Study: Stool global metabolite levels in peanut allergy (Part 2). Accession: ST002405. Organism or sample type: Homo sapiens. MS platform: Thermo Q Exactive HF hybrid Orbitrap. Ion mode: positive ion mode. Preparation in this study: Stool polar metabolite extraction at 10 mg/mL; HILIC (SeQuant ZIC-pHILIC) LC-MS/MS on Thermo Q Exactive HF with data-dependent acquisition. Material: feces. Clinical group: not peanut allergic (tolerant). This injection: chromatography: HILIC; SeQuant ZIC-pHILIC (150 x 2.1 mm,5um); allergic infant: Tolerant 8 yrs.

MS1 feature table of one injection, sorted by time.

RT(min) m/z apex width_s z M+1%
7.41 139.018 3.2e5 21 - -
7.41 282.121 3.0e5 13 - -
7.41 239.136 2.8e5 23 - -
7.41 144.066 2.0e5 10 - -
7.41 292.140 1.8e5 16 - -
7.41 221.128 1.7e5 15 - -
7.41 74.097 1.5e5 13 - -
7.43 279.169 4.0e5 22 - -
7.43 181.097 3.4e5 22 - -
7.43 298.130 2.8e5 13 - -
7.43 138.026 2.7e5 20 - -
7.43 221.092 1.8e5 20 - -
7.43 337.139 1.7e5 44 - -
7.46 272.111 2.9e5 31 1 25
7.46 400.149 2.2e5 20 - -
7.46 118.087 2.1e5 10 - -
7.46 380.181 2.0e5 18 - -
7.46 228.135 1.8e5 13 - -
7.46 73.029 1.8e5 16 - -
7.46 256.139 1.7e5 29 - -
7.46 261.144 1.5e5 15 - -
7.46 154.053 1.5e5 17 - -
7.46 210.077 1.5e5 22 - -
7.49 246.146 8.0e5 40 - -
7.49 253.119 5.2e5 37 - -
7.49 253.117 5.0e5 33 - -
7.49 241.119 4.1e5 28 - -
7.49 298.133 3.5e5 10 - -
7.49 135.102 3.4e5 26 - -
7.49 136.998 2.8e5 13 - -
7.49 214.108 2.4e5 17 - -
7.49 177.096 2.2e5 11 - -
7.51 186.077 8.8e5 19 - -
7.51 217.097 7.1e5 10 - -
7.51 309.182 4.7e5 17 - -
7.51 305.169 3.6e5 22 - -
7.51 158.118 3.4e5 5 - -
7.51 221.093 3.4e5 11 - -
7.51 84.081 3.3e5 18 - -
7.51 238.128 2.8e5 13 - -
7.51 259.203 2.4e5 16 - -
7.51 254.103 2.2e5 8 - -
7.51 313.140 1.9e5 22 - -
7.54 213.088 7.7e5 31 - -
7.54 246.144 6.6e5 54 - -
7.54 198.076 5.6e5 19 - -
7.54 305.172 4.4e5 17 - -
7.54 307.185 3.5e5 16 - -
7.54 272.114 3.3e5 32 1 22
7.54 232.130 2.3e5 6 - -
7.54 231.135 2.3e5 12 - -
7.54 359.264 2.3e5 32 - -
7.54 121.774 2.2e5 10 - -
7.54 212.091 2.0e5 24 - -
7.54 259.201 2.0e5 21 - -
7.56 271.166 3.8e5 15 - -
7.56 326.136 3.6e5 9 - -
7.56 517.316 3.0e5 11 - -
7.56 188.129 2.7e5 10 - -
7.56 259.178 2.5e5 17 - -
7.59 132.157 7.9e5 32 - -
7.59 271.130 5.8e5 10 - -
7.59 271.128 5.1e5 16 - -
7.59 337.196 4.9e5 13 - -
7.59 271.164 4.9e5 7 - -
7.59 244.130 4.7e5 9 - -
7.59 86.083 4.6e5 21 - -
7.59 370.206 3.6e5 22 - -
7.59 131.643 1.5e5 7 - -
7.59 308.125 1.3e5 6 - -
7.61 222.133 8.4e5 18 - -
7.61 132.120 7.3e5 13 - -
7.61 132.079 6.9e5 5 - -
7.61 269.124 6.1e5 14 - -
7.61 337.199 5.9e5 10 - -
7.61 316.102 5.5e5 12 - -
7.61 118.050 3.5e5 19 - -
7.61 344.182 3.4e5 10 - -
7.61 197.092 3.3e5 8 - -
7.61 303.156 3.2e5 16 - -
7.61 232.130 3.1e5 26 - -
7.61 209.129 2.7e5 8 - -
7.61 331.197 1.3e5 15 - -
7.64 372.178 7.4e5 19 1 19
7.64 230.114 7.0e5 13 - -
7.64 222.135 6.1e5 16 - -
7.64 316.099 6.0e5 15 - -
7.64 131.770 6.0e5 13 - -
7.64 132.435 4.8e5 18 - -
7.64 86.083 4.2e5 13 - -
7.64 255.096 4.0e5 13 - -
7.64 378.247 3.8e5 8 - -
7.64 254.115 3.6e5 15 - -
7.64 138.055 3.3e5 15 - -
7.64 301.139 2.9e5 23 - -
7.64 370.209 2.8e5 13 - -
7.64 291.154 2.7e5 8 - -
7.67 372.175 7.0e5 13 1 20
7.67 295.120 5.6e5 15 1 15
7.67 174.113 5.0e5 9 - -
7.67 223.071 5.0e5 16 - -
7.67 390.174 3.9e5 8 - -
7.67 376.233 3.1e5 7 - -
7.67 77.935 1.5e5 34 - -
7.70 189.124 8.3e5 10 - -
7.70 220.119 6.1e5 15 - -
7.70 142.086 4.6e5 12 - -
7.70 218.103 4.2e5 16 - -
7.70 220.118 4.0e5 29 - -
7.70 180.066 3.7e5 10 - -
7.70 405.184 3.2e5 10 - -
7.70 201.087 1.3e5 15 - -
7.73 272.159 6.9e5 8 - -
7.73 267.133 6.9e5 8 - -
7.73 328.138 5.2e5 8 - -
7.73 294.156 3.9e5 5 - -
7.73 121.774 2.5e5 16 - -
7.73 86.354 1.6e5 18 - -
7.73 297.145 1.6e5 21 - -
7.75 123.080 5.5e5 13 - -
7.75 267.135 4.7e5 10 - -
7.75 237.086 4.2e5 10 - -
7.75 294.153 4.1e5 16 - -
7.75 267.097 2.6e5 20 - -
7.75 314.171 1.7e5 27 - -
7.75 289.118 1.7e5 16 - -
7.75 96.215 1.6e5 16 - -
7.75 96.216 1.6e5 18 - -
7.75 82.053 1.4e5 10 - -
7.78 140.700 7.3e5 10 - -
7.78 132.157 7.0e5 43 - -
7.78 227.140 6.7e5 15 - -
7.78 285.106 6.0e5 18 - -
7.78 237.085 4.1e5 21 - -
7.78 311.158 3.9e5 15 - -
7.78 77.936 2.0e5 28 - -
7.78 77.938 1.4e5 30 - -
7.78 77.847 1.4e5 53 - -
7.81 272.162 7.2e5 13 - -
7.81 152.071 6.0e5 29 - -
7.81 265.118 3.6e5 11 - -
7.81 124.052 3.5e5 8 - -
7.81 163.048 2.2e5 10 - -
7.81 311.161 2.0e5 20 - -
7.81 120.082 1.9e5 10 - -
7.81 77.903 1.8e5 26 - -
7.81 77.835 1.4e5 33 - -
7.83 141.128 8.9e5 10 - -
7.83 216.087 5.0e5 21 - -
7.83 439.180 4.7e5 10 - -
7.83 184.097 4.1e5 11 - -
7.83 258.208 4.0e5 8 - -
7.83 68.037 2.8e5 10 - -
7.83 96.069 1.7e5 8 - -
7.83 70.692 1.4e5 29 - -
7.86 123.081 4.8e5 14 - -
7.86 251.103 3.6e5 11 - -
7.86 96.217 2.3e5 16 - -
7.86 259.176 1.8e5 29 - -
7.86 69.070 1.8e5 8 - -
7.86 270.144 1.8e5 18 - -
7.86 70.689 1.6e5 15 - -
7.86 86.358 1.4e5 30 - -
7.86 86.061 1.4e5 13 - -
7.86 251.139 1.4e5 21 - -
7.86 348.176 1.4e5 16 - -
7.89 232.119 7.6e5 11 - -
7.89 240.134 6.9e5 11 - -
7.89 186.113 6.1e5 16 - -
7.89 167.082 5.3e5 10 - -
7.89 238.119 1.5e5 11 - -
7.89 70.693 1.4e5 18 - -
7.91 340.157 6.4e5 13 - -
7.91 216.087 5.3e5 10 - -
7.91 171.113 5.0e5 15 - -
7.91 203.139 4.8e5 13 - -
7.91 240.135 4.5e5 21 - -
7.91 303.154 4.1e5 10 - -
7.91 86.357 3.3e5 13 - -
7.91 96.219 3.2e5 10 - -
7.91 107.871 3.1e5 31 - -
7.91 268.102 2.9e5 16 - -
7.91 121.776 2.9e5 11 - -
7.91 142.086 2.9e5 10 - -
7.91 438.179 1.5e5 12 - -
7.91 230.102 1.4e5 8 - -
7.91 434.251 1.4e5 13 - -
7.94 239.104 5.0e5 18 - -
7.94 158.081 3.9e5 19 - -
7.94 259.178 3.3e5 7 - -
7.94 324.111 3.2e5 10 - -
7.97 112.051 8.2e5 8 - -
7.97 220.118 7.7e5 8 - -
7.97 159.077 7.4e5 16 - -
7.97 188.092 7.0e5 7 - -
7.97 239.102 6.6e5 12 - -
7.97 258.205 5.7e5 18 - -
7.97 335.180 5.6e5 10 - -
7.97 335.183 5.6e5 13 - -
7.97 326.179 5.2e5 16 - -
